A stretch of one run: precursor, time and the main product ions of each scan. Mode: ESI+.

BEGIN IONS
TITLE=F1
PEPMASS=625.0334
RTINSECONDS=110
477.9892 4
540.0059 11
558.0175 4
622.0291 100
623.0322 17
END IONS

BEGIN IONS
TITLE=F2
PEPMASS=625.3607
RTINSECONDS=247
477.9890 4
540.0052 12
558.0164 4
622.0289 100
623.0321 25
END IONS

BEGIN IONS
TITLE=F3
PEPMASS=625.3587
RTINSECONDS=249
475.9926 3
477.9886 5
540.0055 13
558.0166 4
622.0284 100
623.0323 24
END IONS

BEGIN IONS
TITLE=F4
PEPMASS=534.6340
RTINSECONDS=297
411.2273 10
429.2320 23
447.2433 63
448.2456 13
449.2450 5
465.2498 100
466.2580 41
467.2557 8
483.2645 35
484.2641 12
511.2560 16
END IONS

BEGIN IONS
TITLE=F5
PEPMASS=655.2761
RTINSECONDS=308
591.2881 2
596.2642 2
602.0314 2
622.0295 2
655.2776 100
END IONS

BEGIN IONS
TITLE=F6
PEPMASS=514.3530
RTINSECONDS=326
431.2466 3
447.2445 4
449.2636 4
465.2553 15
466.2500 3
467.2592 3
484.3439 2
514.3535 100
END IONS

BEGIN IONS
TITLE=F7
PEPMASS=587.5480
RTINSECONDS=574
558.0123 13
587.5489 100
END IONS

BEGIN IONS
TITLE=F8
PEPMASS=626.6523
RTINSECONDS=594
190.9021 9
416.9776 4
455.9818 3
476.9944 4
477.9854 3
478.9943 4
540.0121 6
541.0075 15
542.0084 9
559.0148 5
622.0283 5
623.0312 100
624.0356 83
625.0355 10
END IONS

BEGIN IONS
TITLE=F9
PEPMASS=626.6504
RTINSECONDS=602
190.9017 5
289.9464 4
351.9626 4
394.9716 4
476.9957 4
478.9962 5
540.0004 6
541.0112 16
542.0171 7
559.0258 4
560.0212 3
622.0268 7
623.0311 100
624.0359 82
625.0321 8
END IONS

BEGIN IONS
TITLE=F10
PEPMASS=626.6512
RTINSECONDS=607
190.9023 5
351.9623 4
455.9931 3
476.9956 4
477.9925 3
478.9926 5
540.0127 3
541.0070 9
542.0136 5
559.0248 5
560.0222 4
622.0189 4
623.0315 100
624.0313 70
625.0360 11
END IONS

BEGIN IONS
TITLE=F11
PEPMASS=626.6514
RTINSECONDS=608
190.9016 8
331.9551 4
332.9563 4
395.9765 3
413.9808 4
414.9787 3
476.9995 3
477.9932 6
478.9872 6
479.9932 3
540.0058 6
541.0123 18
542.0170 7
558.0163 3
559.0159 7
560.0244 8
622.0352 6
623.0317 100
624.0323 81
625.0320 13
END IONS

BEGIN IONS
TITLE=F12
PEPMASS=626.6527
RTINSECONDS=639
190.9004 22
393.9703 7
476.9995 7
478.9962 6
541.0044 12
542.0090 7
559.0240 10
560.0113 5
622.0300 9
623.0312 100
624.0321 83
625.0257 12
END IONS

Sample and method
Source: Mus musculus
Mass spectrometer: maXis
Study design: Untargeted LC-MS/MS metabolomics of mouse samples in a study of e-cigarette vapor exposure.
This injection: method: C18 reversed-phase UHPLC, positive mode, maXis Impact; extract: methanol
Dataset: SEED - - E-cig
MassIVE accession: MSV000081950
